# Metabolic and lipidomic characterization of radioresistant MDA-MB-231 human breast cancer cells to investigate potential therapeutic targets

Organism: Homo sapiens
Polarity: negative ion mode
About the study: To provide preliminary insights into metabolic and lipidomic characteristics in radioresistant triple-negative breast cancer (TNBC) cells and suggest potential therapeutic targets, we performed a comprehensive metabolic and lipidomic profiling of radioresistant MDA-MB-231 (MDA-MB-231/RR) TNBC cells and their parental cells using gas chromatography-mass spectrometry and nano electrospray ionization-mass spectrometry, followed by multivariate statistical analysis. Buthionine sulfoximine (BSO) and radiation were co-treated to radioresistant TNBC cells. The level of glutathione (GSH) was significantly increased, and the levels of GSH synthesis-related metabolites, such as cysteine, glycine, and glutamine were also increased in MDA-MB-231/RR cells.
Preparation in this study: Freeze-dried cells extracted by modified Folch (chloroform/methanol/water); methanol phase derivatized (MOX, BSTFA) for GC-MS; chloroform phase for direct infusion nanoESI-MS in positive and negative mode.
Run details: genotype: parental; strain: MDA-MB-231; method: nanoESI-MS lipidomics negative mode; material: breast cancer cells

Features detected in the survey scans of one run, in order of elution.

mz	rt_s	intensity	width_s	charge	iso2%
624.5	34	2.2e3	2	-	-
615.6	34	4.1e3	2	-	-
590.4	34	3.7e3	2	-	-
804.4	34	2.6e3	3	-	-
1040.9	34	2.5e3	10	-	-
1040.1	34	2.4e3	11	-	-
872.4	34	2.4e3	4	-	-
829.6	34	2.2e3	1	-	-
613.0	35	4.2e3	8	-	-
540.0	35	3.1e3	14	-	-
819.6	35	3.0e3	2	-	-
746.6	35	2.7e3	4	-	-
749.5	35	2.6e3	8	-	-
1058.5	35	2.5e3	1	-	-
747.5	35	5.8e3	7	-	-
577.9	35	5.0e3	2	-	-
759.4	35	4.7e3	3	-	-
539.2	35	4.7e3	5	-	-
591.2	35	2.9e3	8	-	-
642.3	35	2.7e3	6	-	-
1063.3	35	2.6e3	2	1	-
656.1	35	2.3e3	6	-	-
745.6	35	2.2e3	2	-	-
835.7	35	4.8e3	4	-	-
836.5	35	4.3e3	9	-	-
864.6	35	4.0e3	6	-	-
846.5	35	2.5e3	2	-	-
722.5	35	2.3e3	3	-	-
721.6	35	2.3e3	8	-	-
834.5	35	3.6e3	8	-	-
1064.7	35	2.6e3	4	-	-
1064.6	35	2.6e3	10	-	-
911.6	35	2.4e3	5	-	-
580.6	35	2.4e3	1	-	-
718.6	35	5.3e3	3	-	-
808.2	35	5.0e3	5	1	-
609.7	35	4.5e3	7	-	-
1040.4	35	3.4e3	6	-	-
889.6	35	3.0e3	6	-	-
606.2	35	2.7e3	5	-	-
